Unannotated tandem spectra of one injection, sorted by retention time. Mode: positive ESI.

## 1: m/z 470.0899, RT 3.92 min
strong (>30%): 221.045 218.078 190.997 234.112 220.092 304.131 206.021
medium (5-30%): 204.088 336.002 222.108 176.104 235.112 162.081 207.033 219.081 204.106 209.005 134.071 173.055 254.886 150.028 203.081 208.033 217.048 179.025 356.903 101.872 120.875

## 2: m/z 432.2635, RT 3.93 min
strong (>30%): 98.096 304.133 129.072 159.075 414.328 159.115 233.072 137.063 269.179 396.323 305.130 415.390 416.362 277.092 327.214 333.192 105.091 97.963 197.123 271.207 253.211 256.219 175.145 284.972
medium (5-30%): 201.170 198.074 282.849 292.142

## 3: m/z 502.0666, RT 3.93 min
strong (>30%): 304.131 414.203 253.030 236.129 329.941 221.042 186.928 235.118 368.830 143.033 326.875 357.934 266.118 164.921 177.018 350.939 288.085
medium (5-30%): 138.898 426.809 351.014 288.112 231.846 294.973 481.299

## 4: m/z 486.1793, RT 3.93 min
strong (>30%): 304.129 305.128 209.022 143.884 290.115
medium (5-30%): 144.029 308.943 380.952 269.960 135.995 192.971 218.887 129.070 193.109 240.146 314.844 317.878 369.962 157.945 206.017 193.056 379.171 221.044 308.838 191.071 395.080 216.746 263.098

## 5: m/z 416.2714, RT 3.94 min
strong (>30%): 98.097 398.340
medium (5-30%): 107.086 133.099 126.128 253.199 99.098 213.163 399.348 159.116 171.116 131.085 135.112 183.115 188.152 208.033 131.948 157.101 168.964 95.083 193.048 251.173 271.202 175.148 272.198 380.336 103.133 109.105

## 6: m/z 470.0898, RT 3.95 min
strong (>30%): 221.043 234.110 206.019
medium (5-30%): 204.105 189.092 407.265 221.847 348.992 350.973 425.145 190.993 202.106 268.070 205.104 124.095 190.081 161.024 366.075 140.141 177.105 188.046 207.018 249.070 171.099 177.134 191.067 407.169 144.080

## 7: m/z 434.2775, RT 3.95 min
strong (>30%): 304.129 98.096 271.205 432.346 133.103 416.344 97.998 308.926 201.162 417.350 252.894 379.098 99.099 289.116 141.050 325.104 109.098 181.867 208.010 253.198 254.210 231.162 280.208 288.102 171.123 305.135 195.139 272.207

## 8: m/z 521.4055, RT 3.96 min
strong (>30%): 304.126 192.904 278.867 285.066 149.135 441.296 395.480 123.114 369.939 245.106 427.047 374.038 397.997 256.193 305.132 359.065 405.492 451.480
medium (5-30%): 153.890 461.309 248.998 433.927 316.889 458.262 383.134 175.989 250.920
weak (<5%): 275.924

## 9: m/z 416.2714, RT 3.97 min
strong (>30%): 98.096 398.341 253.195
medium (5-30%): 157.102 211.144 399.342 133.100 171.117 159.115 126.128 145.098 227.183 238.164 271.206 119.083 213.162 225.167 255.929 158.104 124.112 109.075 169.990 149.965 99.105 129.065 149.106 119.883 176.150

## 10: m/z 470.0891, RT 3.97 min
strong (>30%): 221.044 234.113
medium (5-30%): 203.090 218.084 204.103 190.996 304.127 232.107 235.115 189.055 174.096 219.032 189.081 126.971 206.019 219.084 146.062 250.146 331.965 236.117 377.058 202.055 261.142 129.992 209.013 234.057 200.037 314.206

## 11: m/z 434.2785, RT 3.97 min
strong (>30%): 114.085 253.194 304.128 432.354 218.080 414.336 237.299 156.889 269.185 203.057 287.056 173.086 425.667 231.062 145.101 227.098 417.341 109.111 285.191 98.095 211.162 173.131 203.020 257.188 293.962 415.342 159.115 177.105

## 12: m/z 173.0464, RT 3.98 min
strong (>30%): 134.941 97.967 170.925

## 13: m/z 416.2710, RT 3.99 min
strong (>30%): 398.341 98.096 399.345
medium (5-30%): 253.195 271.206 157.097 159.116 145.101 183.116 126.129 109.102 197.128 132.997 171.114 396.381 105.035 116.113 154.938 212.155 229.080 195.125 364.079 140.144 131.088 175.113 215.266 191.068 117.074

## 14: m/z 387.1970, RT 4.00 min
strong (>30%): 205.131
medium (5-30%): 178.118 304.126 144.187 166.995 266.125 289.109 210.865 122.936 277.811 279.156 290.112 160.038 301.862 245.911 301.092 205.215 189.040 178.206 143.116 195.136 299.175 196.035 200.775
weak (<5%): 385.288 222.985

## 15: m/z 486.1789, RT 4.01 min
strong (>30%): 304.128 305.135
medium (5-30%): 305.170 205.016 132.990 133.071 274.959 412.103 122.057 191.996 207.096 113.058 137.077 190.998 161.057 192.029 206.023 306.133 278.960 376.089 189.051 288.100 407.137 224.025 242.846 379.082 206.801 248.119

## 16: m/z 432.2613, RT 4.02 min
strong (>30%): 414.334 357.344 109.105 170.104 286.079 225.120 273.055 331.207 130.064 329.374 116.107 373.096 253.193 416.339 274.000 396.347 412.334 279.213 304.131 282.291 288.088 236.760 415.334 297.212 315.664
medium (5-30%): 307.249 331.961 203.854

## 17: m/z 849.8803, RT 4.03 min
strong (>30%): 807.995 375.075 573.598 451.962 543.958 806.719 617.773 355.897 391.209 777.066 809.006 266.180 421.857 675.978 785.098 687.561 568.049 630.671 634.836
medium (5-30%): 472.832 655.093 352.978 581.744 789.996 803.992 712.158 562.801 564.956

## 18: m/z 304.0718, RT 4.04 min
strong (>30%): 288.098
medium (5-30%): 152.951 196.160 268.878 290.102 115.052 247.092 260.926 274.092 287.319 246.086 289.101 245.777

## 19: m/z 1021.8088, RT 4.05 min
strong (>30%): 944.004 485.141 107.964 444.857 842.366
medium (5-30%): 654.965 922.016 682.794 135.000 584.796 364.995 526.992 505.139 462.850 944.077 943.966 520.974 724.265 479.956 772.801 540.246 734.229 945.013 463.668 928.712 997.247 596.136 826.757

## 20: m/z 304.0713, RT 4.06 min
strong (>30%): 288.097
medium (5-30%): 290.109 118.090 101.946 114.928 183.168 205.122 182.977 203.077 250.218 247.083 291.361 198.153 266.034 289.114 170.954 173.010 226.789
weak (<5%): 241.221 180.089

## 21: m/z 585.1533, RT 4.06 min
strong (>30%): 304.129 305.130
medium (5-30%): 288.088 173.089 546.030 353.902 129.108 190.035 382.846 540.237 580.319 495.337 365.900 306.134 358.907 267.334 583.291 460.831 301.925
weak (<5%): 393.164 557.981 306.740 306.329 414.377

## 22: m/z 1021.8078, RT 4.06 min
strong (>30%): 943.978 944.015 759.772 778.815 943.996 951.018 313.247 519.481 945.986 579.754 507.171 795.796 945.024 922.125 951.448 763.781 783.749 562.834
medium (5-30%): 244.972 941.889 1014.231 526.495 744.239 915.037 944.971 620.784 628.763 887.726

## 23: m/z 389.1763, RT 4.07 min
strong (>30%): 149.024 100.112 214.927 217.089 288.197 272.891 305.139 300.902 318.116 389.173 194.053 299.860 210.097 150.026 177.935 307.148 161.090 387.224 288.095 152.076 122.907
medium (5-30%): 313.240 386.308

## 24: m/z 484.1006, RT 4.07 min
strong (>30%): 221.044 206.022 179.032 126.103 161.057 204.077 220.099 176.110
medium (5-30%): 164.056 273.111 298.236 255.067 207.018 197.067 145.070 222.043 205.789 426.160 256.892 304.128 454.165 191.996 190.994 203.849 305.135 403.271 439.104 170.920

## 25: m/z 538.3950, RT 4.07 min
strong (>30%): 304.118 281.957 451.484 229.148 304.142 368.960 124.079 266.099 296.023 150.966 347.006 433.956 208.134 377.874 247.928 404.479 474.920 146.989 395.995 525.938 273.970 323.033 364.075 264.960 458.846 495.395
medium (5-30%): 427.908 177.113

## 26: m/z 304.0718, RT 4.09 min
strong (>30%): 288.095 139.008 119.068 299.168 138.102 116.966 142.123 221.933 215.056 101.944 196.998
medium (5-30%): 291.324 297.679

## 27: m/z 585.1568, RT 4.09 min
strong (>30%): 304.128
medium (5-30%): 124.079 305.131 130.048 557.319 163.076 288.100 452.821 303.181 333.901 279.157 292.909 431.158 289.099 251.072 133.087 136.974 366.822 394.823 163.028 377.963 268.764 281.102 171.793 438.850 158.960 314.933 107.977

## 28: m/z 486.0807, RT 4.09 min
strong (>30%): 221.046 206.021 191.072 234.112 209.012 426.185 218.084 190.991 206.060 138.999 95.048 221.122 144.070 203.081 207.022 333.076 385.120
medium (5-30%): 165.049 250.813 190.054 224.953 222.046 398.979 155.958 304.125 349.074 376.085 224.028

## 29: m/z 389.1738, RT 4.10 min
strong (>30%): 149.023 261.898 133.089 164.950 243.079 134.981 265.139 304.121 209.008
medium (5-30%): 197.104 217.106 158.178

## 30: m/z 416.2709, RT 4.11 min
strong (>30%): 98.096 398.341
medium (5-30%): 126.127 109.100 253.193 157.102 399.344 159.116 145.104 171.117 107.088 147.115 131.086 213.165 99.099 143.089 199.144 173.131 271.207 185.133
weak (<5%): 121.100 175.111 133.102 105.069 184.120 110.103 211.146 112.115

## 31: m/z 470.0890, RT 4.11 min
strong (>30%): 221.043 234.112
medium (5-30%): 218.080 203.093 176.105 206.019 209.010 147.045 204.977 219.088 222.046 203.064 181.880 219.036 235.117 95.923 177.018 190.990 221.014 161.023 215.079 250.154 176.050 193.006 359.182 233.073 304.134 342.852

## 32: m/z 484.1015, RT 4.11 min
strong (>30%): 221.044 191.000 207.026 206.020 205.082 110.845 222.049 191.070 191.997 206.993 393.185 133.069 136.972 418.187
medium (5-30%): 193.001 291.008 305.901 234.110 336.861 338.210 214.202 362.062 305.118 481.257 167.076 233.100 482.266 105.068

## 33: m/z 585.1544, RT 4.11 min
strong (>30%): 304.128 305.127 581.817 422.933 289.098 351.828
medium (5-30%): 165.101 287.748 290.974 306.152 517.782 107.964 155.956 259.944 318.830 171.029 436.988 344.893 392.183 274.083 283.976 566.320 332.299 557.790 348.666 326.873 581.908
weak (<5%): 305.367

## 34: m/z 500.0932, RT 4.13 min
strong (>30%): 190.998 218.083 208.999 221.042 163.038 223.059 133.032 229.050 262.115 240.903 349.078 247.063 215.068 304.986 394.097 154.083 202.069 175.098 225.073 233.039 147.045 192.971 203.093 204.109 304.133 394.033 206.019 193.046

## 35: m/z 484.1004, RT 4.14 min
strong (>30%): 206.019 221.045 222.051 164.922 173.068 224.026 191.994 209.016 481.187 168.969 181.996 189.052 160.049 223.047 228.095 417.137 190.997 197.048 265.126 393.099 210.008 161.060 284.996 403.152 166.056
medium (5-30%): 481.261 191.077 304.129

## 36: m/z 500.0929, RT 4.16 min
strong (>30%): 221.045 304.130 189.046 220.105
medium (5-30%): 223.064 150.976 397.137 172.051 293.069 338.056 278.921 178.052 190.997 161.082 453.140 381.097 217.019 350.087 177.015 284.140 319.090 203.992 234.110 264.893 371.952 419.070 232.101 353.106

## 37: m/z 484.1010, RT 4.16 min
strong (>30%): 221.046 206.024
medium (5-30%): 320.849 216.875 250.099 147.062 191.064 222.040 203.073 481.247 163.008 209.008 190.996 191.996 207.013 111.030 234.110 466.708 290.913 387.942 189.054 337.201 393.259 233.945 203.032 295.705 278.051 478.271

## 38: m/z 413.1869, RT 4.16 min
strong (>30%): 398.340 98.097
medium (5-30%): 159.116 147.117 109.101 126.128 253.194 271.205 157.101 199.147 399.347 133.099 213.162 145.102 149.096 175.115 151.112 254.200 173.132 142.077 95.086 169.098 175.145 133.117 171.117 183.115 187.148 182.103

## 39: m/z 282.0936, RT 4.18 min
strong (>30%): 266.117
medium (5-30%): 264.136 267.121 251.092 249.118 250.119 268.118 145.107 137.061 105.077 212.150 146.091 128.057 225.114 222.088
weak (<5%): 154.063 118.026 196.116 212.098 224.115 265.142 143.084 156.912 216.899 238.140 153.094 214.164 220.108

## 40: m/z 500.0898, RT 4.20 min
strong (>30%): 221.039 304.125 382.699 207.053 379.137 469.157 179.065 222.058 189.054 309.095 161.090 220.097 177.020 133.066 223.145 391.068 208.991 223.065 276.126 470.175 189.074 203.041 349.093 460.157 367.048 438.329 316.886 219.023

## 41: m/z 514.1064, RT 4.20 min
strong (>30%): 223.056 221.044 285.925 206.019
medium (5-30%): 220.028 234.866 132.090 242.949 138.006 141.955 177.022 205.014 304.118 363.102 380.086 190.990 349.112 364.927 370.955 238.085 284.896 134.002 332.851 364.092 338.895 408.094 157.893 313.205

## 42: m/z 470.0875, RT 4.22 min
strong (>30%): 221.045 234.111 206.020 222.045 203.095 190.995
medium (5-30%): 176.110 218.081 235.112 223.062 215.074 276.118 202.090 204.103 219.088 217.940 198.153 217.089 233.103 250.141 161.082 201.066 432.036 225.031 412.873 224.034 208.039 190.088

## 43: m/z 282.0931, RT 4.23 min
strong (>30%): 266.115 264.137
medium (5-30%): 267.116 249.116 211.123 138.062 114.036 144.097 197.940 126.832 236.155 187.087 221.122 250.083 251.089 117.070 265.144 266.229 141.069 187.942 188.054 164.930 214.898 250.122 143.083 208.100 243.210 195.095

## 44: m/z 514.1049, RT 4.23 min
strong (>30%): 223.062 221.045 468.161 161.062 164.950 119.016 437.701 410.103 438.335 124.082 349.064 393.053 484.161 253.120 177.018 180.041 225.064 393.205 189.051 251.057 468.292 117.063 206.024 295.097 207.027 454.196 351.783 439.318

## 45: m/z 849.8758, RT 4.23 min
strong (>30%): 808.004 809.001 115.076 671.749 707.414 609.119
medium (5-30%): 198.072 233.964 353.039 789.579 297.114 614.154 161.017 482.935 566.292 411.777 547.917 708.431 693.997 808.094 728.719 630.922 748.902 144.924 438.838 537.896 560.699 760.361

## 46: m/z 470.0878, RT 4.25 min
strong (>30%): 221.044 206.020 234.113 190.996 222.045
medium (5-30%): 204.101 203.093 176.108 191.071 218.081 215.067 192.000 232.095 133.027 202.083 203.075 193.013 235.117 193.045 200.046 223.058 219.089 208.034 205.109 209.013 167.915 210.012 261.106

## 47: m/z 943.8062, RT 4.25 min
strong (>30%): 453.500 516.859 231.096 302.133 107.966 475.577 695.602 696.137 750.798 549.889 551.837 664.419 391.222 552.814 312.062 425.841 903.021 768.846 231.117 245.082 795.821 863.724
medium (5-30%): 520.749

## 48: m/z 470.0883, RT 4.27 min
strong (>30%): 221.045 234.112
medium (5-30%): 203.091 176.107 206.021 191.070 190.998 204.103 222.045 218.078 223.056 235.112 219.087 207.024 250.142
weak (<5%): 215.072 276.121 161.084 163.001 146.096 220.093 224.059 249.078 138.998 209.011 189.078 407.109 231.063

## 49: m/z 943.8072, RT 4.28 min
strong (>30%): 394.828 442.464 599.954 707.203 716.756 643.300 482.804 205.042 314.877 711.406 613.745 657.991 553.802 699.049 713.866 361.041 464.844 714.850 724.888 722.897 731.709 771.348 782.109 791.868 793.644 812.696 425.886 563.960

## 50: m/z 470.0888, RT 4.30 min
strong (>30%): 221.044 234.113 206.021
medium (5-30%): 190.997 176.107 222.047 191.069 204.102 203.093 235.114 218.080 219.088 209.007 208.036 250.143 202.083
weak (<5%): 223.057 161.084 207.023 189.078 192.001 215.071 224.029 193.014 220.095 276.122 234.053 224.062

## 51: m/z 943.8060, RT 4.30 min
strong (>30%): 665.748 452.001 788.321 203.024 785.211 442.854 133.984 728.703 211.027 679.716 525.797 663.096 721.773 705.954 439.009 598.731 804.705 431.895 682.869 647.891
medium (5-30%): 818.727 613.739 108.022 390.765 906.930

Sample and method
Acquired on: maXis
Method: Bruker maXis qTOF, C18, positive ESI, data-dependent MS/MS
Material: 5-(3-Furan-2-yl-acryloyl)-2,2-dimethyl-4,6-dioxo-cyclohexanecarboxylic acid methyl ester
Run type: standard
Extract: methanol
Data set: Pretwick Phytochemical Library (NIH)
